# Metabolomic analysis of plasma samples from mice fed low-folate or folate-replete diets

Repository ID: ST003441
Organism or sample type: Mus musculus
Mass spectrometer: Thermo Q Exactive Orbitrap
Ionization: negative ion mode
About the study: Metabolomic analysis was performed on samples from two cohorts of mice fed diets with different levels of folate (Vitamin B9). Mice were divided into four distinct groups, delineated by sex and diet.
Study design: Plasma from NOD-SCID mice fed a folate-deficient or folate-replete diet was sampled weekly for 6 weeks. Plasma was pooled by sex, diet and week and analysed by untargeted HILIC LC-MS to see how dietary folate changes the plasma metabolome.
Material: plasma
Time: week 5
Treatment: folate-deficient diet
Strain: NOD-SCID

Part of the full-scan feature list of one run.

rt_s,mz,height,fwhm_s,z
561,152.036,7.6e4,51,-
561,438.116,6.8e4,8,-
561,457.130,6.3e4,5,-
561,440.115,5.8e4,5,-
561,475.148,5.4e4,6,-
561,158.061,4.6e4,20,-
561,454.094,4.2e4,8,-
561,97.041,3.7e4,13,-
562,145.068,3.7e5,12,-
562,487.179,3.5e5,9,1
562,439.056,2.1e5,8,-
562,308.033,1.4e5,8,-
562,492.120,1.3e5,13,-
562,807.200,1.0e5,10,-
562,482.093,8.9e4,9,-
562,101.072,7.9e4,10,-
562,185.119,5.4e4,15,-
562,128.049,4.3e4,9,-
562,226.013,3.8e4,13,-
563,127.898,2.9e5,62,-
563,98.025,1.4e5,70,-
563,166.018,1.0e5,9,-
563,337.090,9.5e4,12,-
563,140.072,9.5e4,80,-
563,227.794,8.4e4,71,-
563,881.575,6.4e4,16,-
563,607.108,5.9e4,16,-
563,529.159,5.2e4,12,-
563,123.009,5.0e4,21,-
563,184.062,5.0e4,27,-
563,197.056,4.5e4,8,-
563,277.146,4.1e4,10,-
563,219.182,4.0e4,8,-
564,79.957,5.2e5,7,-
564,377.087,4.1e5,21,-
564,124.002,4.0e5,7,-
564,173.010,3.9e5,21,-
564,418.002,2.2e5,16,-
564,208.986,1.9e5,17,-
564,319.079,1.4e5,9,-
564,379.084,1.3e5,19,-
564,377.003,1.1e5,10,-
564,135.045,7.6e4,143,-
564,299.026,6.0e4,20,-
564,654.175,5.5e4,7,-
564,124.988,5.0e4,9,-
564,177.093,3.8e4,13,-
566,417.061,9.3e4,9,-
566,270.077,8.9e4,7,-
566,565.000,8.6e4,15,-
566,210.983,8.2e4,13,-
566,485.026,7.0e4,12,-
566,155.108,6.5e4,124,-
566,259.058,6.2e4,10,-
566,269.213,5.1e4,23,-
566,807.109,4.4e4,12,-
566,89.026,4.1e4,21,-
566,307.068,3.9e4,8,-
566,433.039,3.6e4,10,-
567,486.023,2.1e5,14,1
567,363.075,1.8e5,15,-
567,543.017,1.7e5,14,-
567,218.067,1.6e5,13,-
567,771.069,1.2e5,10,-
567,646.052,1.1e5,10,-
567,298.024,6.7e4,9,-
567,433.975,6.4e4,13,-
567,261.150,5.8e4,36,-
567,668.032,5.1e4,12,-
567,613.124,4.4e4,10,-
567,297.244,3.6e4,32,-
568,521.035,3.2e5,12,1
568,847.598,2.7e5,217,-
568,114.936,2.0e5,144,-
568,749.087,2.0e5,6,-
568,624.070,1.8e5,9,-
568,461.157,1.1e5,13,-
568,896.083,8.9e4,9,-
568,408.046,8.4e4,12,-
568,396.020,6.9e4,10,-
568,473.163,6.7e4,10,-
568,537.008,5.3e4,10,-
568,378.089,5.3e4,24,-
568,122.033,5.1e4,23,-
568,361.093,4.7e4,14,-
568,626.066,3.7e4,7,-
569,499.052,5.0e5,10,1
569,304.072,3.8e5,17,-
569,300.040,2.9e5,9,-
569,257.078,1.6e5,12,-
569,874.100,7.5e4,8,-
569,585.127,7.4e4,12,-
569,374.038,6.9e4,8,-
569,127.077,6.4e4,81,-
569,909.605,6.0e4,14,-
569,298.973,6.0e4,22,-
569,117.056,5.6e4,71,-
569,141.092,4.2e4,95,-
569,321.014,4.0e4,9,-
570,113.036,4.1e5,13,-
